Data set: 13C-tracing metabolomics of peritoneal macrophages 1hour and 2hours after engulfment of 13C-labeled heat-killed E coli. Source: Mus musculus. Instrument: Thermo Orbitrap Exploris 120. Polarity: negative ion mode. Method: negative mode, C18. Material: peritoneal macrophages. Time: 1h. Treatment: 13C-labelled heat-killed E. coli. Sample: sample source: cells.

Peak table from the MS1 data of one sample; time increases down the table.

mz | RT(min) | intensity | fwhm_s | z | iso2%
304.097 | 1.74 | 9.7e4 | 1 | - | -
546.789 | 1.74 | 2.0e5 | 1 | 2 | -
364.188 | 1.74 | 1.6e5 | 2 | - | -
806.984 | 1.74 | 1.4e5 | 1 | - | -
806.583 | 1.74 | 1.2e5 | 1 | 1 | -
178.067 | 1.74 | 1.1e5 | 2 | - | -
806.783 | 1.74 | 1.1e5 | 1 | - | -
256.155 | 1.74 | 9.4e4 | 1 | - | -
391.199 | 1.74 | 9.3e4 | 3 | - | -
340.224 | 1.74 | 2.0e5 | 2 | 1 | -
624.840 | 1.74 | 1.7e5 | 2 | 2 | -
334.177 | 1.74 | 1.5e5 | 2 | - | -
807.901 | 1.74 | 1.2e5 | 2 | 2 | -
353.049 | 1.74 | 1.2e5 | 1 | - | -
555.319 | 1.74 | 1.1e5 | 1 | - | -
342.088 | 1.74 | 1.1e5 | 1 | - | -
807.384 | 1.74 | 9.2e4 | 1 | - | -
557.331 | 1.75 | 6.6e5 | 1 | 1 | -
171.103 | 1.75 | 6.3e5 | 5 | - | -
316.167 | 1.75 | 5.7e5 | 2 | 1 | -
212.979 | 1.75 | 5.1e5 | 1 | - | -
517.241 | 1.75 | 3.0e5 | 2 | 1 | -
182.009 | 1.75 | 2.1e5 | 2 | - | -
157.087 | 1.75 | 1.5e5 | 14 | - | -
291.081 | 1.75 | 1.2e5 | 1 | - | -
168.989 | 1.75 | 8.9e5 | 2 | - | -
361.150 | 1.75 | 4.5e5 | 1 | 1 | -
333.092 | 1.75 | 4.1e5 | 1 | - | -
217.018 | 1.75 | 3.8e5 | 1 | - | -
192.049 | 1.75 | 3.4e5 | 1 | - | -
145.043 | 1.75 | 3.1e5 | 2 | 1 | -
243.124 | 1.75 | 2.4e5 | 6 | 1 | -
171.066 | 1.75 | 1.3e5 | 4 | - | -
213.015 | 1.75 | 1.2e5 | 1 | - | -
231.160 | 1.75 | 1.1e5 | 2 | - | -
185.075 | 1.75 | 1.0e5 | 2 | - | -
289.102 | 1.75 | 9.6e4 | 1 | - | -
241.996 | 1.75 | 9.3e4 | 1 | - | -
376.224 | 1.75 | 9.0e4 | 1 | - | -
311.140 | 1.76 | 1.0e6 | 1 | 1 | -
215.129 | 1.76 | 9.8e5 | 2 | 1 | -
187.010 | 1.76 | 2.5e5 | 5 | - | -
287.150 | 1.76 | 2.3e5 | 2 | - | -
944.796 | 1.76 | 2.0e5 | 1 | 3 | -
403.197 | 1.76 | 1.8e5 | 2 | - | -
159.103 | 1.76 | 1.8e5 | 2 | - | -
601.236 | 1.76 | 1.5e5 | 1 | - | -
573.177 | 1.76 | 1.0e5 | 1 | - | -
234.976 | 1.76 | 5.7e5 | 14 | - | -
297.171 | 1.76 | 3.1e5 | 1 | - | -
461.167 | 1.76 | 2.9e5 | 1 | 1 | -
350.151 | 1.76 | 2.8e5 | 2 | 1 | -
183.103 | 1.76 | 2.0e5 | 4 | - | -
217.003 | 1.76 | 1.7e5 | 53 | - | -
295.122 | 1.76 | 1.3e5 | 2 | - | -
232.975 | 1.76 | 1.3e5 | 62 | - | -
341.161 | 1.76 | 9.6e4 | 2 | - | -
214.145 | 1.77 | 5.5e5 | 1 | 1 | -
201.025 | 1.77 | 2.7e5 | 4 | - | -
236.971 | 1.77 | 2.2e5 | 65 | - | -
115.921 | 1.77 | 1.2e5 | 3 | - | -
118.927 | 1.77 | 1.1e5 | 3 | - | -
213.113 | 1.77 | 9.8e4 | 4 | - | -
241.074 | 1.77 | 7.3e5 | 1 | - | -
315.175 | 1.77 | 1.4e5 | 2 | - | -
257.139 | 1.77 | 1.4e5 | 5 | - | -
227.041 | 1.77 | 1.0e5 | 2 | - | -
141.017 | 1.78 | 9.0e5 | 9 | - | -
112.986 | 1.78 | 6.8e5 | 3 | - | -
235.974 | 1.78 | 4.9e5 | 17 | 1 | -
207.106 | 1.78 | 4.6e5 | 2 | - | -
202.091 | 1.78 | 2.1e5 | 2 | - | -
239.129 | 1.78 | 1.6e5 | 2 | - | -
359.135 | 1.78 | 1.2e5 | 2 | - | -
345.119 | 1.78 | 1.0e5 | 2 | - | -
236.096 | 1.78 | 4.1e5 | 1 | - | -
227.129 | 1.78 | 3.0e5 | 4 | 1 | -
234.064 | 1.78 | 1.8e5 | 1 | - | -
115.040 | 1.78 | 1.6e5 | 22 | - | -
442.176 | 1.78 | 1.1e5 | 2 | - | -
329.191 | 1.78 | 5.2e5 | 2 | 1 | -
80.917 | 1.78 | 4.3e5 | 9 | - | -
283.119 | 1.78 | 2.2e5 | 2 | - | -
497.188 | 1.78 | 1.0e5 | 2 | - | -
417.213 | 1.79 | 3.2e5 | 1 | 1 | -
441.198 | 1.79 | 1.6e5 | 1 | - | -
343.140 | 1.79 | 1.6e5 | 4 | - | -
241.574 | 1.79 | 1.5e5 | 2 | - | -
247.072 | 1.79 | 1.2e5 | 2 | - | -
329.124 | 1.79 | 1.1e5 | 3 | - | -
687.272 | 1.79 | 4.3e5 | 2 | 1 | -
249.078 | 1.79 | 3.9e5 | 2 | 2 | -
189.077 | 1.79 | 3.2e5 | 2 | - | -
185.082 | 1.79 | 3.2e5 | 3 | - | -
300.048 | 1.79 | 1.8e5 | 4 | - | -
289.129 | 1.79 | 1.4e5 | 3 | - | -
118.927 | 1.79 | 1.2e5 | 2 | - | -
269.139 | 1.79 | 1.1e5 | 5 | - | -
317.124 | 1.79 | 9.6e4 | 2 | - | -
510.183 | 1.79 | 9.5e4 | 1 | - | -
497.167 | 1.80 | 6.3e5 | 2 | 1 | 8
355.029 | 1.80 | 4.2e5 | 4 | - | -
281.143 | 1.80 | 3.9e5 | 1 | - | -
173.118 | 1.80 | 3.9e5 | 5 | 1 | -
380.051 | 1.80 | 2.6e5 | 4 | - | -
245.139 | 1.80 | 1.7e5 | 3 | - | -
354.031 | 1.80 | 1.3e5 | 3 | - | -
456.191 | 1.80 | 1.0e5 | 2 | - | -
187.134 | 1.80 | 9.1e5 | 1 | - | -
112.986 | 1.80 | 8.5e5 | 2 | - | -
185.118 | 1.80 | 6.8e5 | 3 | 1 | -
134.895 | 1.80 | 4.4e5 | 3 | - | -
87.009 | 1.80 | 2.6e5 | 5 | - | -
363.060 | 1.80 | 2.1e5 | 4 | - | -
519.149 | 1.80 | 1.7e5 | 2 | 1 | -
216.106 | 1.80 | 1.5e5 | 2 | - | -
389.146 | 1.80 | 1.2e5 | 2 | - | -
268.983 | 1.80 | 9.3e4 | 2 | - | -
115.076 | 1.81 | 1.7e5 | 7 | - | -
118.927 | 1.81 | 1.6e5 | 1 | - | -
290.028 | 1.81 | 1.2e5 | 5 | - | -
255.088 | 1.81 | 4.5e5 | 2 | 2 | -
301.166 | 1.81 | 2.6e5 | 2 | 1 | -
317.161 | 1.81 | 1.6e5 | 4 | - | -
273.127 | 1.81 | 1.3e5 | 1 | - | -
427.219 | 1.81 | 1.0e5 | 2 | - | -
583.360 | 1.81 | 1.0e5 | 2 | - | -
313.120 | 1.81 | 9.9e4 | 2 | - | -
117.929 | 1.82 | 6.9e5 | 4 | - | -
301.096 | 1.82 | 5.8e5 | 5 | 1 | -
241.145 | 1.82 | 4.5e5 | 3 | - | -
300.044 | 1.82 | 3.9e5 | 4 | 1 | -
257.103 | 1.82 | 3.4e5 | 4 | 1 | -
377.022 | 1.82 | 3.1e5 | 4 | 1 | -
322.000 | 1.82 | 2.4e5 | 5 | 1 | -
279.048 | 1.82 | 1.9e5 | 6 | - | -
279.127 | 1.82 | 1.7e5 | 3 | - | -
259.192 | 1.82 | 1.4e5 | 2 | - | -
281.088 | 1.82 | 1.4e5 | 5 | - | -
259.155 | 1.82 | 1.4e5 | 2 | - | -
175.080 | 1.82 | 1.2e5 | 4 | - | -
241.108 | 1.82 | 1.1e5 | 8 | - | -
297.134 | 1.82 | 1.0e5 | 5 | - | -
306.991 | 1.82 | 9.3e4 | 9 | - | -
276.054 | 1.82 | 8.2e5 | 6 | - | -
431.229 | 1.82 | 5.2e5 | 2 | 1 | -
301.041 | 1.82 | 3.6e5 | 5 | - | -
242.078 | 1.82 | 1.9e5 | 6 | - | -
367.032 | 1.82 | 1.5e5 | 4 | - | -
434.991 | 1.82 | 1.4e5 | 3 | 1 | -
343.125 | 1.82 | 1.2e5 | 6 | - | -
262.096 | 1.82 | 1.1e5 | 2 | - | -
482.254 | 1.82 | 9.3e4 | 3 | - | -
188.137 | 1.82 | 9.1e4 | 5 | - | -
287.080 | 1.83 | 9.7e5 | 6 | - | -
300.098 | 1.83 | 7.3e5 | 6 | - | -
276.058 | 1.83 | 5.8e5 | 6 | - | -
229.145 | 1.83 | 5.3e5 | 2 | 1 | -
302.073 | 1.83 | 4.7e5 | 5 | - | -
89.024 | 1.83 | 2.8e5 | 17 | - | -
222.067 | 1.83 | 1.1e5 | 6 | - | -
337.178 | 1.83 | 1.7e5 | 2 | - | -
773.309 | 1.83 | 1.3e5 | 2 | - | -
333.156 | 1.83 | 1.2e5 | 5 | - | -
633.149 | 1.83 | 1.1e5 | 2 | - | -
596.220 | 1.83 | 1.1e5 | 1 | - | -
262.033 | 1.83 | 1.0e5 | 6 | - | -
357.014 | 1.83 | 9.7e4 | 4 | - | -
127.001 | 1.83 | 8.4e5 | 7 | - | -
103.040 | 1.83 | 6.6e5 | 10 | - | -
267.073 | 1.83 | 4.0e5 | 6 | - | -
278.051 | 1.83 | 3.2e5 | 5 | - | -
121.030 | 1.83 | 3.0e5 | 7 | - | -
362.970 | 1.83 | 2.5e5 | 2 | - | -
318.980 | 1.83 | 2.5e5 | 1 | - | -
118.927 | 1.83 | 2.2e5 | 5 | - | -
278.055 | 1.83 | 2.2e5 | 5 | - | -
249.153 | 1.83 | 1.8e5 | 2 | - | -
569.201 | 1.83 | 1.5e5 | 2 | - | -
305.161 | 1.83 | 1.3e5 | 4 | - | -
342.001 | 1.83 | 1.1e5 | 4 | - | -
416.980 | 1.83 | 1.1e5 | 7 | - | -
675.363 | 1.83 | 9.4e4 | 1 | - | -
286.087 | 1.84 | 1.0e6 | 6 | 1 | -
443.142 | 1.84 | 1.0e6 | 5 | 1 | 14
215.092 | 1.84 | 3.9e5 | 2 | - | -
531.118 | 1.84 | 2.1e5 | 1 | - | -
357.977 | 1.84 | 2.0e5 | 4 | - | -
495.141 | 1.84 | 1.8e5 | 2 | - | -
307.065 | 1.84 | 1.6e5 | 5 | - | -
297.065 | 1.84 | 1.6e5 | 6 | - | -
406.130 | 1.84 | 1.6e5 | 5 | - | -
100.934 | 1.84 | 1.6e5 | 13 | - | -
593.130 | 1.84 | 1.5e5 | 2 | - | -
142.020 | 1.84 | 9.4e4 | 2 | - | -
117.929 | 1.84 | 8.1e5 | 2 | - | -
194.906 | 1.84 | 3.1e5 | 5 | - | -
101.024 | 1.84 | 2.7e5 | 20 | - | -
230.122 | 1.84 | 2.7e5 | 2 | - | -
447.134 | 1.84 | 2.4e5 | 2 | - | -
